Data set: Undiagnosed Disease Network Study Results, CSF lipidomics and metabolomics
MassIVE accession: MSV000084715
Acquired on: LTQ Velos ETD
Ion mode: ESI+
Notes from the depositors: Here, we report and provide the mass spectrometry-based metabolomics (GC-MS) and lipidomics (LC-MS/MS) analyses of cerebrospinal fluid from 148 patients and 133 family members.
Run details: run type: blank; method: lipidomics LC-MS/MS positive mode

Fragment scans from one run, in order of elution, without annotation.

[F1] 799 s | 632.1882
357.0677(999)
355.0698(660)
223.0639(495)
356.0700(394)
281.0506(292)
225.0597(214)
283.0490(201)
224.0640(158)
299.0606(148)
266.9992(138)
282.0509(133)
285.0094(116)
267.9968(84)
300.0600(79)
287.0059(74)
207.0312(68)
268.9946(67)
301.0565(67)

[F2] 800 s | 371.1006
285.0097(999)
355.0701(902)
266.9989(836)
281.0520(100)
149.0454(75)
299.0612(48)
339.0402(39)
268.9769(33)

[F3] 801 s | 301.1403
240.2599(999)
245.1517(264)
241.1591(190)
283.1797(94)
227.1197(89)
242.9862(64)
170.9992(54)
273.2699(50)
209.1109(43)
257.0655(41)

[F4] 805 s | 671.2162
629.2264(999)
371.1599(212)
482.5344(204)
402.4359(192)
164.8306(184)
213.1970(183)
619.8127(175)
263.0507(169)
490.9326(169)
159.8074(158)
275.1288(155)
128.8692(142)

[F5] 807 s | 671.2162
653.4512(999)
654.5678(977)
586.9690(957)
586.1552(830)
611.1791(827)
613.0817(795)
635.2141(468)
626.9323(463)
655.2448(420)
536.4559(305)
581.3341(245)
652.3171(204)
589.2795(194)
588.5238(186)
559.6620(179)
610.0192(179)
553.5052(176)
561.2389(169)

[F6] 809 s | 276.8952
218.1119(999)
219.1911(381)
171.1523(244)
151.1636(112)
217.2495(71)
203.1993(70)
259.1985(66)
144.0855(38)
162.8863(34)

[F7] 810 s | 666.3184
649.0289(999)
504.9781(221)
666.3220(205)
547.2269(165)
444.9490(140)
580.9332(134)
486.8995(101)
546.3609(91)
607.0198(86)
608.0757(74)
631.0897(71)
647.5032(65)
463.0923(62)
630.1768(58)
609.0859(47)
622.7936(46)
581.8637(44)
605.9758(43)

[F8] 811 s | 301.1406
283.0276(999)
240.9439(910)
245.2366(259)
227.1492(225)
264.1402(195)

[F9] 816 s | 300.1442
240.0741(999)
283.1459(916)
282.1656(727)
241.9368(440)
240.9294(278)
263.9616(265)
212.1977(221)
226.2521(217)
141.9324(175)
170.1098(130)
85.0134(111)
181.1760(106)
106.0818(103)
233.1677(86)
222.8477(86)
245.0981(84)
200.1774(79)
114.0779(59)

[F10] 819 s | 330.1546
270.2159(999)
207.1659(916)
186.0421(830)
311.3158(675)
268.3022(664)
312.2409(623)
313.2319(615)
272.1961(562)
294.0838(309)
269.0482(289)
211.0392(264)
258.1075(263)
238.2429(236)
288.8425(196)
213.1838(188)
270.9865(182)
130.1054(181)
256.2983(163)

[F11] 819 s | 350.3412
350.3412(999)
171.1199(432)
218.1569(59)
143.0887(47)
115.0936(37)
133.1043(15)

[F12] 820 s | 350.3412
171.0961(999)
218.0905(975)
142.9907(60)
144.0847(52)
332.2587(32)
